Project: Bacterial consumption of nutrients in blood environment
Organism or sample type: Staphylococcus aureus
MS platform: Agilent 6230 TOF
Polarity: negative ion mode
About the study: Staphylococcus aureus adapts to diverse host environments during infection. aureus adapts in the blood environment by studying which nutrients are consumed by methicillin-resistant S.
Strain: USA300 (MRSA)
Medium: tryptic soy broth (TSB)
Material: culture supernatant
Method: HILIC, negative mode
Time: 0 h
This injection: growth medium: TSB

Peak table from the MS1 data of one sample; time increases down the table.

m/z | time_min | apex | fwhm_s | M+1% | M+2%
63.987 | 20.81 | 7.9e3 | 7 | - | -
90.135 | 20.85 | 1.3e4 | 8 | - | -
1021.619 | 20.85 | 9.3e3 | 12 | - | -
296.903 | 20.88 | 1.0e4 | 43 | - | -
366.919 | 20.88 | 6.7e3 | 56 | - | -
239.829 | 20.91 | 7.0e3 | 72 | - | -
164.919 | 20.93 | 6.9e3 | 17 | - | -
236.960 | 21.08 | 1.4e4 | 350 | - | -
240.952 | 21.08 | 7.4e3 | 66 | - | -
90.135 | 21.14 | 1.2e4 | 21 | - | -
154.886 | 21.14 | 9.5e3 | 20 | - | -
1021.626 | 21.14 | 8.6e3 | 10 | - | -
266.803 | 21.19 | 8.1e3 | 286 | - | -
296.902 | 21.33 | 8.5e3 | 10 | - | -
212.841 | 21.36 | 6.9e3 | 25 | - | -
272.953 | 21.36 | 6.7e3 | 102 | - | -
111.857 | 21.38 | 9.8e3 | 7 | - | -
154.888 | 21.43 | 8.4e3 | 8 | - | -
1021.624 | 21.44 | 8.6e3 | 8 | - | -
222.873 | 21.44 | 6.7e3 | 47 | - | -
1022.787 | 21.51 | 6.9e3 | 6 | - | -
164.919 | 21.56 | 6.3e3 | 9 | - | -
239.829 | 21.61 | 7.9e3 | 90 | - | -
240.955 | 21.61 | 6.4e3 | 17 | - | -
90.137 | 21.64 | 1.2e4 | 8 | - | -
209.965 | 21.68 | 2.4e4 | 9 | - | -
212.841 | 21.71 | 6.4e3 | 20 | - | -
296.907 | 21.74 | 8.4e3 | 27 | - | -
235.032 | 21.74 | 7.0e3 | 122 | - | -
209.971 | 21.76 | 2.6e4 | 86 | - | -
1021.625 | 21.78 | 9.1e3 | 9 | - | -
164.919 | 21.79 | 7.2e3 | 21 | - | -
209.933 | 21.94 | 1.8e4 | 86 | - | -
366.916 | 21.94 | 6.4e3 | 12 | - | -
154.886 | 21.96 | 9.9e3 | 46 | - | -
111.867 | 22.16 | 9.6e3 | 5 | - | -
1037.998 | 22.21 | 8.5e3 | 156 | - | -
164.921 | 22.21 | 7.1e3 | 8 | - | -
489.015 | 22.23 | 6.8e3 | 89 | - | -
154.888 | 22.31 | 8.6e3 | 11 | - | -
1021.652 | 22.33 | 9.3e3 | 9 | - | -
154.886 | 22.38 | 1.0e4 | 53 | - | -
348.929 | 22.39 | 7.8e3 | 186 | - | -
1021.634 | 22.53 | 9.1e3 | 11 | - | -
366.918 | 22.54 | 7.2e3 | 14 | - | -
209.933 | 22.61 | 1.8e4 | 82 | - | -
90.132 | 22.61 | 1.3e4 | 16 | - | -
1021.656 | 22.63 | 8.8e3 | 7 | - | -
154.884 | 22.66 | 9.5e3 | 9 | - | -
289.947 | 22.69 | 6.5e3 | 178 | - | -
212.927 | 22.86 | 6.2e3 | 22 | - | -
240.954 | 22.88 | 7.3e3 | 35 | - | -
137.007 | 22.88 | 6.6e3 | 158 | - | -
272.953 | 22.96 | 7.9e3 | 55 | - | -
1022.792 | 22.96 | 6.5e3 | 15 | - | -
111.856 | 22.99 | 1.1e4 | 12 | - | -
222.873 | 23.03 | 6.4e3 | 64 | - | -
209.971 | 23.13 | 2.6e4 | 82 | - | -
172.861 | 23.16 | 8.3e3 | 47 | - | -
90.132 | 23.18 | 1.3e4 | 16 | - | -
192.939 | 23.23 | 9.3e3 | 9 | - | -
164.917 | 23.26 | 7.3e3 | 21 | - | -
296.905 | 23.36 | 8.8e3 | 11 | - | -
90.133 | 23.39 | 1.3e4 | 9 | - | -
212.842 | 23.39 | 7.3e3 | 93 | - | -
240.954 | 23.46 | 6.9e3 | 44 | - | -
237.952 | 23.59 | 1.3e4 | 342 | - | -
1021.624 | 23.63 | 8.7e3 | 13 | - | -
154.888 | 23.71 | 8.3e3 | 6 | - | -
164.917 | 23.83 | 6.4e3 | 11 | - | -
